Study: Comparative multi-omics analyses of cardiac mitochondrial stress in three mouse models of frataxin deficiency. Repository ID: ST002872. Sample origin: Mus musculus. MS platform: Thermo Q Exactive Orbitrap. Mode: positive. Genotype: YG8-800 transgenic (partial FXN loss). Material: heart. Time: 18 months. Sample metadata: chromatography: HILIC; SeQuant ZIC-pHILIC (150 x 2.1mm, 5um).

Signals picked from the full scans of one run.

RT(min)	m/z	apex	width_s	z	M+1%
8.28	72.081	8.4e5	10	1	5
8.28	124.087	6.5e5	158	-	-
8.30	170.092	2.2e6	10	1	10
8.32	241.154	2.3e6	12	1	14
8.32	168.102	1.2e6	11	1	10
8.34	160.097	1.8e6	10	1	7
8.34	205.118	8.9e5	11	1	9
8.34	70.065	5.6e5	10	1	6
8.36	116.070	4.0e7	11	1	6
8.36	306.080	5.9e5	10	1	9
8.38	299.118	2.3e6	10	1	7
8.40	104.107	3.7e7	10	1	6
8.40	114.091	1.1e6	69	-	-
8.42	81.045	1.2e6	7	-	-
8.51	83.060	3.6e6	6	-	-
8.51	229.145	9.9e5	11	-	-
8.53	118.086	1.0e6	6	-	-
8.55	229.154	1.5e8	12	1	12
8.55	230.152	1.1e6	12	-	-
8.55	251.136	9.1e5	12	1	10
8.61	83.060	3.7e6	4	-	-
8.69	171.149	1.4e6	54	-	-
8.69	128.953	4.7e5	66	-	-
8.73	83.060	4.3e6	22	-	-
8.73	114.091	1.3e6	16	-	-
8.73	122.081	1.0e6	12	-	-
8.77	162.112	3.1e8	15	1	8
8.77	160.133	2.1e8	11	1	0
8.77	161.136	1.7e7	12	1	3
8.77	163.109	1.2e6	13	-	-
8.77	319.258	7.4e5	7	1	12
8.79	321.238	3.7e6	9	1	14
8.79	184.094	2.2e6	13	1	10
8.79	323.217	2.2e6	9	1	18
8.81	104.107	3.5e7	4	-	-
8.84	146.117	8.8e6	17	1	7
8.84	168.101	4.9e6	6	1	11
8.86	265.211	6.2e6	7	1	12
8.86	163.133	1.2e6	316	-	-
8.86	263.232	7.9e5	6	-	-
8.88	104.107	1.5e8	6	1	0
8.88	105.110	8.7e6	7	1	2
8.88	124.075	1.0e6	5	1	15
8.92	124.075	1.9e6	5	1	8
8.92	165.051	1.5e6	79	1	6
8.94	181.028	5.7e5	167	1	9
8.94	226.044	5.7e5	12	-	-
8.94	165.054	5.4e5	12	1	9
8.96	182.081	5.1e6	12	1	10
8.96	136.075	7.3e5	9	1	11
8.96	206.077	6.8e5	136	-	-
9.00	81.045	1.1e6	13	-	-
9.02	170.092	2.4e6	5	-	-
9.04	126.102	2.7e6	13	1	7
9.04	86.096	2.5e6	10	1	6
9.04	106.086	1.9e6	5	-	-
9.11	106.086	4.9e6	4	-	-
9.11	81.045	1.2e6	42	-	-
9.13	170.092	2.1e7	6	1	8
9.13	357.212	3.6e6	18	1	16
9.13	118.086	2.1e6	12	-	-
9.13	130.159	8.8e5	42	-	-
9.13	139.050	5.2e5	13	1	8
9.13	125.071	5.0e5	9	-	-
9.17	106.086	5.5e6	8	1	0
9.21	171.149	1.1e6	6	-	-
9.21	130.159	9.0e5	89	-	-
9.21	125.071	6.5e5	29	1	8
9.24	83.060	2.7e6	5	-	-
9.26	118.086	2.8e6	35	1	5
9.28	175.107	9.2e5	10	1	8
9.39	176.128	2.1e6	11	1	8
9.43	83.060	1.6e6	13	-	-
9.52	171.149	1.1e6	20	-	-
9.52	104.070	1.0e6	38	1	5
9.55	171.112	7.4e5	42	1	9
9.59	166.053	5.5e5	10	1	6
9.61	83.060	2.1e6	5	-	-
9.65	133.074	1.1e6	5	-	-
9.65	154.058	9.9e5	5	-	-
9.68	90.055	7.8e5	5	-	-
9.70	262.128	5.0e6	9	-	-
9.74	176.040	5.0e5	9	-	-
9.76	786.163	1.3e6	12	1	28
9.80	241.129	1.0e6	10	1	11
9.80	280.091	9.4e5	12	1	17
9.84	114.066	2.1e6	7	-	-
9.88	258.109	3.4e7	11	1	8
9.88	132.071	6.4e6	10	-	-
9.88	83.060	3.3e6	7	-	-
9.88	132.069	2.1e6	16	-	-
9.88	132.067	1.7e6	11	-	-
9.92	132.072	6.7e6	17	-	-
9.92	389.178	3.4e6	12	1	12
9.92	132.067	1.4e6	12	1	13
9.94	154.058	3.7e6	26	-	-
9.94	136.048	1.2e6	24	-	-
9.94	87.079	5.1e5	5	-	-
9.96	132.076	9.6e8	16	1	0
9.96	263.145	1.1e8	13	1	8
9.96	133.080	4.0e7	16	1	2
9.96	525.284	1.1e7	12	1	17
9.96	133.073	9.8e6	16	1	5
9.96	83.060	3.5e6	7	-	-
9.96	394.215	9.5e5	12	1	17
9.96	115.050	6.2e5	13	-	-
9.96	72.055	5.1e5	7	-	-
9.98	264.142	2.1e6	13	-	-
9.98	656.353	1.2e6	14	1	31
9.98	787.423	1.1e6	12	1	33
10.00	114.066	8.7e6	16	1	5
10.00	918.492	4.8e5	13	2	60
10.04	132.117	4.9e5	18	-	-
10.06	90.055	1.7e7	12	-	-
10.06	249.155	5.2e5	25	-	-
10.08	120.065	6.6e6	7	1	4
10.08	416.196	6.1e5	24	-	-
10.10	230.095	4.6e6	11	1	8
10.10	186.106	1.3e6	10	1	10
10.10	285.127	1.3e6	25	1	6
10.10	126.022	7.0e5	4	-	-
10.10	102.055	4.9e5	10	-	-
10.12	90.055	2.4e7	8	1	3
10.12	162.112	3.5e6	5	-	-
10.12	361.164	1.7e6	8	1	13
10.12	343.164	1.5e6	10	1	9
10.12	245.106	9.9e5	10	1	12
10.12	129.066	8.8e5	11	-	-
10.12	160.133	6.6e5	5	-	-
10.12	204.123	5.4e5	5	-	-
10.12	229.154	5.1e5	5	-	-
10.12	252.077	5.0e5	6	-	-
10.14	178.058	1.3e6	6	1	7
10.14	287.145	5.3e5	7	1	11
10.14	131.082	5.0e5	11	-	-
10.18	156.076	4.1e7	12	1	6
10.18	110.071	1.1e6	10	1	13
10.18	157.074	4.7e5	12	-	-
10.20	262.128	8.3e7	10	1	12
10.20	83.060	3.7e6	27	-	-
10.20	147.076	1.0e6	4	-	-
10.20	111.055	6.3e5	20	1	10
10.20	215.069	5.9e5	7	-	-
10.20	95.060	4.6e5	148	-	-
10.22	523.047	5.2e5	7	-	-
10.22	398.032	4.7e5	20	-	-
10.24	130.050	1.4e6	4	-	-
10.24	773.076	4.7e5	7	1	23
10.26	110.027	2.0e6	6	-	-
10.28	147.076	1.8e7	4	-	-
10.28	247.057	2.2e6	10	1	7
10.28	146.092	1.9e6	10	-	-
10.32	110.027	2.3e6	6	-	-
10.34	248.112	2.6e7	8	1	10
10.36	126.005	6.1e5	8	-	-
10.38	167.048	3.8e7	7	1	5
10.38	148.004	1.2e6	14	-	-
10.40	697.100	5.1e5	7	2	48
10.42	126.022	6.6e8	8	1	0
10.42	251.036	6.6e7	9	1	4
10.42	501.065	1.7e7	8	1	12
10.42	376.050	1.6e7	9	1	6
10.42	626.079	1.1e7	7	1	16
10.42	127.021	4.9e6	12	-	-
10.42	518.092	4.3e6	8	1	10
10.42	108.011	2.9e6	12	-	-
10.42	147.069	2.0e6	14	-	-
10.42	876.108	1.4e6	8	1	26
10.42	147.067	8.8e5	16	-	-
10.42	643.106	8.2e5	8	1	10
10.42	893.135	6.2e5	7	1	31
10.42	147.066	6.2e5	5	-	-
10.44	143.048	2.3e7	12	1	2
10.44	127.025	1.5e7	12	-	-
10.44	127.019	2.3e6	12	-	-
10.44	751.094	1.9e6	8	1	22
10.44	169.044	1.9e6	12	-	-
10.44	393.077	1.7e6	9	1	5
10.44	80.964	6.5e5	9	-	-
10.44	768.120	5.9e5	7	1	63
10.45	126.024	1.3e7	5	1	6
10.45	126.027	5.7e6	7	1	13
10.45	114.066	5.6e6	20	-	-
10.47	522.120	7.0e6	7	1	16
10.47	647.134	2.7e6	7	1	23
10.47	147.084	1.6e6	14	-	-
10.47	772.148	1.5e6	8	1	26
10.47	81.045	1.2e6	21	-	-
10.47	897.163	1.0e6	7	1	29
10.47	130.056	5.5e5	15	-	-
10.49	272.090	1.5e6	8	1	5
10.49	114.091	1.4e6	94	-	-
10.49	162.112	1.1e6	17	-	-
10.49	397.105	8.5e5	8	-	-
10.49	102.055	6.2e5	13	-	-
10.49	158.096	5.0e5	74	-	-
10.51	147.076	5.5e8	11	1	6
10.51	130.050	1.7e8	11	1	0
10.51	171.076	1.6e7	9	1	8
10.51	131.053	9.3e6	13	1	10
